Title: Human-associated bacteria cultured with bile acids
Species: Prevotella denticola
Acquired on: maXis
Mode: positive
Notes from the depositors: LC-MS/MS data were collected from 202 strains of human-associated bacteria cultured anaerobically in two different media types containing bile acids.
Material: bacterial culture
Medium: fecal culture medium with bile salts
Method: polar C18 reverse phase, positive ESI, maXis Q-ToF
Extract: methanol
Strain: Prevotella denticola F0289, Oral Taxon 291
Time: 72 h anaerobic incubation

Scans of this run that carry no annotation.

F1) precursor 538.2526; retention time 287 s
BEGIN PEAKS
{90.9757, 55}
{99.9858, 39}
{104.1033, 34}
{140.0709, 59}
{184.0728, 38}
{187.1487, 55}
{243.9240, 34}
{266.9331, 43}
{294.8651, 32}
{300.9189, 59}
{303.1891, 58}
{314.8387, 34}
{314.9311, 43}
{330.8215, 44}
{344.9189, 39}
{360.8372, 50}
{370.1018, 44}
{372.8163, 31}
{390.2378, 38}
{404.4971, 50}
{408.2515, 39}
{409.1969, 32}
{449.1219, 37}
{455.9410, 49}
{466.8634, 40}
{469.1862, 35}
{478.9991, 33}
{482.1406, 61}
{494.7805, 55}
{498.8900, 28}
{502.2151, 71}
{503.2365, 48}
{520.2383, 147}
{521.2160, 77}
{521.2511, 71}
{538.2516, 999}
END PEAKS

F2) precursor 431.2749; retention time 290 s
BEGIN PEAKS
{90.9765, 51}
{144.9957, 50}
{158.9697, 75}
{211.0898, 59}
{219.1754, 44}
{275.9906, 39}
{307.9641, 69}
{326.7696, 29}
{350.9416, 45}
{363.8917, 47}
{375.2108, 37}
{388.8273, 58}
{392.1567, 35}
{401.8605, 50}
{411.1553, 44}
{429.1736, 46}
{429.2619, 150}
{429.4778, 55}
{431.2775, 999}
END PEAKS

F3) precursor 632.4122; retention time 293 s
BEGIN PEAKS
{337.2556, 39}
{355.2639, 999}
{356.2670, 236}
{357.2714, 38}
{373.2751, 206}
{374.2788, 51}
{429.2329, 35}
{431.2778, 113}
{447.2418, 146}
{448.2455, 52}
{465.2524, 287}
{466.2563, 70}
{483.2640, 43}
END PEAKS

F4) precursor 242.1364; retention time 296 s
BEGIN PEAKS
{93.0692, 115}
{133.1026, 75}
{142.0545, 80}
{144.0667, 118}
{145.0088, 70}
{156.0639, 86}
{158.0657, 68}
{161.1319, 68}
{163.0695, 80}
{164.0870, 75}
{165.0714, 68}
{167.0457, 81}
{168.0823, 151}
{169.0687, 70}
{170.0759, 85}
{171.0708, 70}
{171.0867, 83}
{171.1204, 83}
{172.0123, 68}
{172.0885, 106}
{178.0829, 71}
{183.0880, 219}
{185.0766, 88}
{185.1342, 73}
{186.0855, 81}
{187.0880, 81}
{190.0971, 85}
{197.1040, 171}
{200.0848, 88}
{201.0457, 80}
{203.0618, 110}
{206.1143, 327}
{207.0660, 83}
{215.1203, 334}
{224.1252, 999}
{233.1311, 269}
END PEAKS

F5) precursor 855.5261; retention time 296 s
BEGIN PEAKS
{120.0772, 55}
{136.0726, 55}
{201.1071, 43}
{212.1081, 40}
{240.0602, 42}
{267.1961, 40}
{355.2602, 55}
{373.2703, 42}
{374.2746, 63}
{379.2003, 42}
{400.7026, 53}
{410.4010, 37}
{417.2302, 42}
{431.2788, 275}
{432.2795, 74}
{447.2482, 385}
{448.2606, 100}
{449.2772, 37}
{453.1074, 51}
{453.2542, 113}
{465.2513, 741}
{466.2612, 109}
{473.2487, 49}
{481.2270, 48}
{483.2691, 225}
{492.9139, 52}
{530.2688, 51}
{562.8204, 49}
{567.9713, 59}
{576.2994, 44}
{606.3542, 45}
{643.3873, 48}
{655.3922, 52}
{764.1144, 54}
{837.5406, 56}
{855.5321, 999}
END PEAKS

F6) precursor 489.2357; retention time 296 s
BEGIN PEAKS
{80.9495, 199}
{82.9452, 63}
{88.8830, 78}
{107.0821, 106}
{200.1591, 75}
{213.1659, 77}
{261.0345, 99}
{273.1056, 86}
{319.2425, 81}
{321.1441, 64}
{337.2459, 152}
{348.9712, 80}
{373.6861, 66}
{396.2555, 95}
{399.1406, 78}
{401.2151, 69}
{411.2206, 110}
{411.6968, 70}
{411.7301, 81}
{417.2243, 70}
{418.7009, 83}
{420.7269, 64}
{429.2333, 205}
{431.2758, 999}
{432.2809, 335}
{433.2309, 139}
{434.2459, 114}
{447.2407, 700}
{453.2574, 581}
{453.5397, 94}
{454.2599, 100}
{456.2545, 153}
{465.2464, 335}
{483.2659, 269}
{484.2782, 70}
{489.2286, 67}
END PEAKS

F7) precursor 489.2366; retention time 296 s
BEGIN PEAKS
{80.9491, 983}
{82.9470, 408}
{83.0836, 99}
{87.1013, 89}
{135.1203, 92}
{167.0901, 99}
{168.9845, 87}
{173.1355, 76}
{178.1292, 94}
{179.0355, 80}
{189.1640, 145}
{209.1338, 80}
{219.1729, 92}
{227.1403, 80}
{241.1636, 170}
{319.2429, 105}
{339.2570, 94}
{355.2652, 258}
{393.2164, 152}
{409.2195, 182}
{411.2178, 340}
{413.2657, 80}
{429.2334, 369}
{431.2784, 999}
{433.2350, 210}
{438.7379, 188}
{447.2380, 739}
{449.2736, 134}
{453.2636, 889}
{454.2594, 519}
{456.2377, 161}
{456.7477, 128}
{465.2520, 764}
{466.2537, 219}
{483.2697, 177}
{489.2295, 350}
END PEAKS

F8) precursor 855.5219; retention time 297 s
BEGIN PEAKS
{101.0739, 60}
{153.0644, 54}
{175.1163, 55}
{187.1065, 58}
{188.1480, 66}
{198.1217, 60}
{217.1300, 68}
{226.9515, 77}
{295.1029, 64}
{339.2750, 73}
{344.2031, 77}
{356.2662, 93}
{375.2777, 55}
{383.2063, 54}
{388.1133, 61}
{414.2901, 64}
{415.3022, 55}
{432.2748, 89}
{440.2641, 58}
{447.2407, 479}
{453.2575, 134}
{465.2514, 550}
{466.2586, 191}
{471.2563, 84}
{483.2617, 281}
{495.2584, 63}
{512.2198, 70}
{565.2563, 66}
{617.8384, 58}
{642.3789, 71}
{651.3775, 64}
{732.1395, 71}
{734.0579, 77}
{764.4842, 55}
{834.3802, 58}
{855.5330, 999}
END PEAKS

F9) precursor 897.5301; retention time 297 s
BEGIN PEAKS
{80.9481, 57}
{355.2642, 49}
{431.2779, 99}
{431.3279, 31}
{432.2831, 39}
{453.2576, 97}
{489.2360, 999}
{490.2391, 176}
{491.2378, 331}
{492.2297, 101}
{556.3204, 50}
{663.3716, 32}
{805.3683, 33}
{855.5294, 35}
{856.5620, 34}
{861.5507, 50}
{862.5524, 41}
END PEAKS

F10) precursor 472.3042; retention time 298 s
BEGIN PEAKS
{80.9500, 54}
{81.0707, 71}
{86.0972, 54}
{98.0236, 73}
{107.0839, 70}
{135.1184, 75}
{140.0697, 114}
{145.1010, 66}
{197.1024, 68}
{230.1585, 65}
{254.8929, 85}
{259.1655, 117}
{268.8774, 54}
{273.1911, 68}
{274.8299, 70}
{297.1234, 82}
{302.9350, 65}
{311.1818, 56}
{337.1091, 54}
{341.1654, 60}
{355.2665, 342}
{356.2696, 242}
{379.6871, 58}
{411.2133, 65}
{424.9828, 58}
{429.2363, 56}
{431.2739, 999}
{432.2794, 337}
{435.2635, 116}
{447.2357, 123}
{449.1599, 71}
{449.2904, 58}
{453.2506, 54}
{455.2979, 109}
{465.2514, 231}
{472.3011, 541}
END PEAKS

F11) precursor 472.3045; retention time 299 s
BEGIN PEAKS
{140.0690, 144}
{171.1198, 57}
{185.1321, 55}
{197.0811, 65}
{198.9035, 57}
{199.1465, 50}
{199.1801, 65}
{204.0775, 70}
{208.1162, 72}
{213.0840, 48}
{221.1359, 89}
{258.9188, 55}
{258.9417, 79}
{282.1541, 58}
{283.0074, 103}
{286.1880, 86}
{301.1221, 57}
{320.2416, 58}
{355.2698, 65}
{368.8183, 52}
{410.1958, 65}
{411.2320, 69}
{412.2346, 88}
{413.2552, 48}
{417.1845, 105}
{431.1812, 77}
{431.2773, 705}
{432.2833, 180}
{433.2875, 67}
{435.2627, 91}
{436.2365, 65}
{436.2760, 52}
{439.8737, 52}
{447.2388, 127}
{465.2561, 196}
{472.3004, 999}
END PEAKS

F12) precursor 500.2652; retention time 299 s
BEGIN PEAKS
{80.9503, 58}
{99.9876, 61}
{114.9233, 43}
{149.1329, 63}
{156.0755, 51}
{164.9300, 50}
{226.1673, 49}
{229.0357, 51}
{263.0937, 48}
{280.1119, 66}
{306.9953, 39}
{322.1295, 44}
{322.8646, 40}
{373.0547, 60}
{382.1657, 119}
{397.0083, 61}
{404.2137, 65}
{407.1611, 43}
{409.1773, 185}
{410.1828, 44}
{417.2432, 60}
{425.1896, 46}
{431.2769, 39}
{436.2411, 44}
{445.2022, 46}
{448.2186, 53}
{451.2568, 43}
{453.2588, 999}
{454.2614, 372}
{454.3904, 61}
{455.2301, 40}
{455.2673, 51}
{462.2119, 60}
{465.2552, 51}
{471.2641, 120}
{493.2356, 63}
END PEAKS

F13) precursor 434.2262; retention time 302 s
BEGIN PEAKS
{78.9842, 55}
{99.9828, 52}
{120.0824, 41}
{123.0793, 39}
{135.1190, 30}
{147.0772, 44}
{153.0065, 49}
{158.0803, 44}
{170.8528, 56}
{173.1018, 62}
{176.9135, 65}
{199.0283, 49}
{213.0584, 39}
{220.9395, 39}
{228.9013, 39}
{295.7141, 71}
{300.7935, 33}
{301.1164, 61}
{309.9205, 35}
{314.9929, 48}
{336.0778, 67}
{337.2587, 45}
{373.0732, 61}
{394.0985, 31}
{396.4392, 40}
{413.2578, 30}
{431.2798, 999}
{432.2802, 517}
{432.3903, 40}
END PEAKS

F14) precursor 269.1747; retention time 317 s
BEGIN PEAKS
{80.9459, 414}
{109.9330, 363}
{123.1137, 222}
{170.9039, 303}
{174.8998, 296}
{179.0274, 303}
{186.2234, 999}
{187.2247, 607}
{220.8845, 326}
{221.9045, 281}
{224.9008, 274}
{241.0911, 244}
{243.0738, 252}
END PEAKS

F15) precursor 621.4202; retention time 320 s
BEGIN PEAKS
{186.9646, 33}
{247.9344, 39}
{287.9481, 39}
{289.9434, 88}
{290.9298, 36}
{291.9399, 53}
{292.9232, 32}
{329.9596, 35}
{331.9551, 155}
{332.9365, 40}
{333.9490, 57}
{351.9618, 61}
{354.9425, 33}
{371.9651, 37}
{373.9667, 65}
{393.9706, 204}
{395.9654, 32}
{411.9844, 37}
{413.9790, 225}
{415.9722, 75}
{416.9703, 36}
{433.9797, 31}
{455.9863, 185}
{457.9798, 38}
{475.9982, 212}
{477.9901, 283}
{478.9966, 45}
{519.9893, 30}
{540.0054, 999}
{541.0077, 84}
{558.0181, 357}
{621.4125, 56}
END PEAKS

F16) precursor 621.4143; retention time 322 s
BEGIN PEAKS
{87.9958, 57}
{125.9904, 38}
{269.9367, 73}
{270.9809, 32}
{274.9343, 32}
{289.9497, 52}
{290.9289, 62}
{291.9413, 35}
{311.9503, 32}
{331.9528, 125}
{336.9509, 31}
{351.9627, 89}
{352.9448, 79}
{353.9542, 40}
{393.9683, 133}
{395.9652, 45}
{413.9793, 131}
{414.9733, 36}
{415.9682, 127}
{455.9929, 127}
{457.9866, 55}
{475.9926, 236}
{477.9919, 300}
{478.9828, 46}
{540.0079, 999}
{541.0128, 112}
{558.0145, 228}
{559.0061, 40}
{602.0273, 56}
{603.0250, 33}
{621.4155, 45}
END PEAKS

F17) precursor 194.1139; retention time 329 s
BEGIN PEAKS
{79.0521, 51}
{105.0694, 109}
{107.0489, 440}
{108.0520, 90}
{109.0555, 58}
{135.0438, 999}
{136.0454, 39}
{136.9304, 73}
{140.9530, 48}
{147.0870, 71}
{149.1067, 52}
{167.0745, 62}
END PEAKS

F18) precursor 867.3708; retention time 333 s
BEGIN PEAKS
{174.9566, 31}
{226.9545, 46}
{234.9081, 51}
{437.1900, 47}
{438.8703, 34}
{453.0825, 34}
{453.1679, 999}
{454.1709, 356}
{455.1736, 158}
{456.8450, 30}
{472.7532, 34}
{548.8475, 33}
{572.8044, 30}
{610.7763, 41}
{641.4409, 33}
{769.2565, 35}
END PEAKS

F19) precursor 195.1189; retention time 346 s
BEGIN PEAKS
{91.0533, 81}
{107.0540, 255}
{118.9345, 58}
{121.0994, 71}
{123.0291, 58}
{135.0440, 999}
{136.0447, 138}
{141.1378, 72}
{164.9591, 51}
{177.0733, 81}
END PEAKS

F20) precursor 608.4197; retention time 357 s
BEGIN PEAKS
{195.1391, 31}
{243.2123, 54}
{339.2694, 62}
{357.2791, 999}
{358.2832, 281}
{394.2607, 41}
{394.7647, 36}
{403.2657, 62}
{412.2758, 62}
{421.7794, 31}
{431.2451, 141}
{432.2462, 47}
{449.2567, 251}
{450.2554, 69}
{467.2697, 121}
{608.4181, 30}
END PEAKS

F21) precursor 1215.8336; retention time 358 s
BEGIN PEAKS
{431.2599, 66}
{437.2641, 159}
{823.5384, 999}
{824.5415, 539}
{825.5485, 117}
{826.5425, 46}
{829.5593, 337}
{830.5564, 72}
END PEAKS

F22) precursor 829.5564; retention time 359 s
BEGIN PEAKS
{184.0733, 41}
{413.2776, 32}
{415.2852, 104}
{437.1930, 266}
{437.2634, 999}
{438.1985, 77}
{438.2661, 222}
{439.1865, 44}
{439.2783, 92}
{758.5295, 31}
{825.5507, 57}
{827.5287, 66}
{829.5533, 38}
END PEAKS

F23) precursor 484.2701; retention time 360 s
BEGIN PEAKS
{106.0483, 36}
{299.2538, 109}
{411.1989, 31}
{437.2639, 999}
{438.2685, 207}
END PEAKS

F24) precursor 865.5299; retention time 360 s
BEGIN PEAKS
{80.9467, 61}
{280.9851, 36}
{357.2701, 72}
{415.2831, 33}
{437.2604, 397}
{438.2607, 75}
{439.2708, 54}
{462.8726, 34}
{473.2393, 999}
{474.2444, 256}
{475.2387, 343}
{476.2338, 51}
{478.0557, 35}
{478.3015, 69}
{506.2553, 35}
{604.3030, 33}
{629.4030, 36}
{684.1383, 32}
{816.4573, 36}
{832.5067, 32}
END PEAKS

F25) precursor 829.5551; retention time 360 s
BEGIN PEAKS
{184.0768, 47}
{437.1945, 211}
{437.2650, 999}
{438.1968, 31}
{438.2673, 230}
{439.2735, 44}
{757.5106, 41}
END PEAKS

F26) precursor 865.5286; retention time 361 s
BEGIN PEAKS
{80.9466, 111}
{82.9468, 66}
{107.0863, 40}
{140.0718, 31}
{226.9529, 31}
{413.1932, 34}
{437.2648, 164}
{469.3395, 37}
{473.2425, 999}
{474.2422, 421}
{475.2419, 240}
{476.2162, 31}
{478.2987, 32}
{481.7549, 47}
{497.2209, 34}
{548.1564, 39}
{563.2149, 32}
{574.2413, 37}
{575.1964, 48}
{637.2494, 33}
{693.1266, 35}
{762.2883, 42}
{825.5551, 46}
END PEAKS

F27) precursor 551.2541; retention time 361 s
BEGIN PEAKS
{121.1028, 63}
{140.0668, 61}
{161.0185, 95}
{194.9319, 95}
{229.1040, 89}
{276.1617, 102}
{299.2563, 60}
{300.8976, 75}
{376.1761, 61}
{395.1530, 70}
{403.0219, 94}
{405.2004, 61}
{413.0010, 73}
{415.1986, 65}
{415.2764, 155}
{418.1644, 73}
{422.1179, 60}
{429.2058, 118}
{431.2043, 61}
{432.2409, 70}
{434.8074, 60}
{437.2653, 999}
{438.2685, 384}
{449.2603, 73}
{451.2600, 73}
{455.2712, 101}
{467.2889, 118}
{489.1840, 87}
{489.2106, 90}
{495.2305, 97}
{505.2559, 206}
{506.2518, 119}
{507.2516, 109}
{508.2610, 63}
{512.1957, 90}
{549.2252, 70}
END PEAKS

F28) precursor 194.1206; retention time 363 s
BEGIN PEAKS
{77.0396, 72}
{95.0512, 94}
{101.9392, 65}
{107.0503, 839}
{107.0849, 88}
{107.8918, 49}
{135.0444, 999}
{136.0492, 153}
{147.0897, 43}
{149.0946, 65}
{149.9054, 74}
{151.9360, 78}
{154.0729, 74}
END PEAKS

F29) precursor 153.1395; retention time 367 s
BEGIN PEAKS
{96.0799, 76}
{98.9622, 58}
{98.9753, 78}
{107.9286, 46}
{111.0930, 199}
{123.0902, 68}
{125.1058, 132}
{127.0850, 53}
{128.0936, 94}
{136.0344, 94}
{153.1399, 999}
END PEAKS

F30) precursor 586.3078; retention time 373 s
BEGIN PEAKS
{80.9476, 65}
{86.0979, 128}
{104.1075, 168}
{135.0022, 69}
{145.0655, 115}
{164.9922, 109}
{179.0455, 69}
{194.9313, 63}
{200.9561, 80}
{232.9109, 42}
{262.9150, 86}
{308.9058, 75}
{313.2668, 107}
{313.9520, 94}
{321.3341, 71}
{332.8470, 63}
{334.0502, 65}
{340.0419, 69}
{416.2224, 98}
{449.1321, 73}
{449.1811, 67}
{459.2466, 999}
{460.2480, 98}
{460.8787, 42}
{478.2610, 73}
{518.3123, 115}
{519.3317, 113}
{541.1894, 69}
{557.1934, 77}
{560.1900, 84}
{583.1489, 86}
END PEAKS

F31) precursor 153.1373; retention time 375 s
BEGIN PEAKS
{96.0805, 43}
{96.9398, 63}
{98.9852, 57}
{107.0881, 72}
{110.0588, 43}
{111.0957, 82}
{125.0678, 57}
{125.1146, 105}
{126.8930, 69}
{137.0914, 50}
{139.0987, 43}
{153.1400, 999}
END PEAKS

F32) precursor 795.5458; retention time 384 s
BEGIN PEAKS
{89.0583, 81}
{90.9759, 112}
{117.0935, 97}
{158.9624, 89}
{163.0339, 89}
{184.0703, 92}
{184.9229, 97}
{200.9508, 99}
{205.0168, 84}
{212.1426, 86}
{264.9240, 89}
{318.1400, 150}
{334.8934, 104}
{377.2406, 94}
{381.2970, 112}
{384.8505, 86}
{388.8468, 71}
{389.8941, 122}
{420.9293, 89}
{421.2517, 99}
{462.4051, 86}
{539.1675, 76}
{569.1292, 112}
{624.6688, 81}
{641.8204, 109}
{683.4695, 102}
{715.0469, 86}
{726.1517, 84}
{729.8148, 81}
{736.3436, 84}
{737.0948, 74}
{753.4670, 104}
{756.9714, 86}
{765.3324, 107}
{792.5043, 112}
{795.5382, 999}
END PEAKS

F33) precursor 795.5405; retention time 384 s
BEGIN PEAKS
{200.9532, 161}
{227.9549, 115}
{264.9301, 95}
{268.9368, 90}
{270.8427, 59}
{321.8590, 69}
{323.8685, 74}
{360.3338, 72}
{390.8577, 128}
{423.1464, 95}
{426.3452, 72}
{430.7553, 64}
{446.8514, 69}
{448.9120, 74}
{451.7675, 95}
{451.9563, 118}
{452.8504, 133}
{456.8255, 69}
{467.7912, 77}
{485.0609, 133}
{507.1638, 90}
{521.8261, 82}
{538.4983, 115}
{573.7119, 64}
{601.0065, 105}
{614.5522, 156}
{655.5601, 69}
{658.6799, 74}
{669.4378, 97}
{672.9646, 105}
{673.0273, 108}
{701.1365, 79}
{708.4368, 110}
{733.9274, 133}
{749.3885, 72}
{795.5505, 999}
END PEAKS

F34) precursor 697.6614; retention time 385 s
BEGIN PEAKS
{158.9622, 119}
{184.0762, 54}
{200.9593, 44}
{201.1181, 34}
{222.9089, 30}
{226.9509, 64}
{264.9324, 35}
{284.9044, 39}
{287.1569, 31}
{315.1930, 34}
{321.2122, 38}
{322.0182, 44}
{325.0294, 37}
{338.8209, 57}
{354.8857, 31}
{360.3239, 999}
{361.3280, 308}
{362.3415, 35}
{364.1986, 47}
{378.9104, 37}
{380.8204, 30}
{398.9076, 43}
{402.7852, 38}
{421.8941, 34}
{425.8480, 40}
{428.8343, 30}
{432.2002, 34}
{463.2202, 47}
{498.8184, 35}
{505.2419, 42}
{553.5238, 35}
{553.8835, 30}
{563.2265, 66}
{618.3601, 46}
END PEAKS

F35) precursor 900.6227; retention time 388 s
BEGIN PEAKS
{90.9721, 528}
{133.9953, 756}
{226.9561, 785}
{299.0187, 471}
{322.8880, 585}
{324.7866, 671}
{352.9187, 685}
{354.9625, 471}
{359.1310, 514}
{362.8572, 428}
{362.9255, 657}
{405.9201, 457}
{411.1190, 685}
{420.8922, 571}
{430.9059, 785}
{436.9202, 657}
{438.8858, 571}
{452.7596, 642}
{498.8896, 728}
{510.8774, 657}
{556.8718, 628}
{558.2639, 471}
{558.8963, 714}
{564.2159, 614}
{573.2241, 400}
{608.0975, 428}
{642.4328, 999}
{658.8940, 500}
{694.6511, 628}
{739.5711, 457}
{760.8528, 642}
{769.0341, 657}
{794.9969, 400}
{812.0693, 457}
{897.6093, 485}
{897.9441, 585}
END PEAKS

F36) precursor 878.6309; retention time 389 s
BEGIN PEAKS
{122.1100, 69}
{200.9495, 61}
{215.0387, 52}
{216.9417, 63}
{226.9449, 89}
{247.2387, 52}
{252.2690, 75}
{264.2694, 999}
{265.2710, 253}
{266.2538, 80}
{282.2784, 110}
{282.3311, 107}
{294.8350, 52}
{310.9276, 55}
{336.9262, 141}
{349.0191, 80}
{365.2268, 66}
{389.2680, 58}
{400.8890, 58}
{455.2073, 54}
{506.5154, 121}
{507.4895, 121}
{509.1988, 55}
{518.4938, 478}
{519.4913, 423}
{520.5096, 222}
{536.4998, 343}
{537.4995, 113}
{541.9670, 63}
{556.7826, 55}
{695.2248, 83}
{698.5529, 67}
{735.0008, 63}
{786.8309, 55}
{815.0132, 63}
{857.2448, 57}
END PEAKS

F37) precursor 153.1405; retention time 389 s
BEGIN PEAKS
{76.0298, 74}
{96.0819, 42}
{98.0612, 62}
{98.0819, 94}
{109.0776, 67}
{110.0750, 86}
{111.0951, 101}
{118.9406, 54}
{125.1086, 68}
{153.1386, 999}
END PEAKS

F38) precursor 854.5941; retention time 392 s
BEGIN PEAKS
{158.9677, 999}
{164.9323, 493}
{200.9488, 626}
{226.9530, 813}
{252.8737, 506}
{301.1424, 453}
{315.1738, 453}
{320.8604, 506}
{326.9050, 600}
{336.9303, 773}
{378.9168, 986}
{426.7680, 440}
{430.9194, 879}
{446.9019, 853}
{456.8349, 546}
{472.8715, 440}
{474.1323, 813}
{517.9694, 453}
{519.8589, 706}
{533.0069, 600}
{559.4067, 613}
{573.2224, 440}
{582.8806, 653}
{583.8853, 440}
{597.4984, 440}
{624.8354, 533}
{636.6699, 560}
{659.7665, 453}
{674.7090, 533}
{695.3806, 493}
{714.8572, 759}
{718.8701, 626}
{724.0110, 679}
{794.4041, 493}
{816.8951, 466}
{851.6909, 466}
END PEAKS

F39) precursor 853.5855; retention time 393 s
BEGIN PEAKS
{86.0941, 94}
{90.9768, 92}
{158.9677, 165}
{174.9583, 74}
{184.0737, 180}
{186.0750, 84}
{226.9493, 269}
{242.9372, 144}
{264.9258, 88}
{280.9174, 124}
{296.9479, 92}
{310.3126, 102}
{310.9274, 193}
{312.9356, 88}
{346.0086, 84}
{352.9276, 128}
{377.0286, 80}
{378.2582, 88}
{378.9223, 82}
{452.2858, 100}
{498.7204, 80}
{514.8968, 96}
{519.3006, 96}
{574.9763, 96}
{592.7337, 80}
{656.8310, 124}
{670.6148, 136}
{673.1115, 150}
{713.5418, 86}
{734.8345, 76}
{782.9805, 96}
{794.5765, 92}
{795.6224, 170}
{819.0619, 82}
{834.0077, 84}
{853.5911, 999}
END PEAKS

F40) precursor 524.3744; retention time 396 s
BEGIN PEAKS
{83.0625, 93}
{85.1030, 76}
{86.0974, 224}
{104.1103, 138}
{125.0007, 269}
{131.0835, 66}
{160.0145, 106}
{179.1472, 110}
{182.8876, 51}
{184.0756, 999}
{184.8869, 286}
{185.0785, 258}
{199.1490, 106}
{240.8586, 104}
{252.8783, 171}
{254.8685, 93}
{268.9807, 74}
{296.8155, 87}
{339.2990, 150}
{342.3091, 66}
{376.0454, 44}
{378.3834, 95}
{380.7910, 49}
{382.3042, 93}
{388.2469, 70}
{408.2071, 55}
{427.2106, 63}
{504.4525, 68}
{521.3336, 57}
{521.4896, 74}
{524.3770, 53}
END PEAKS
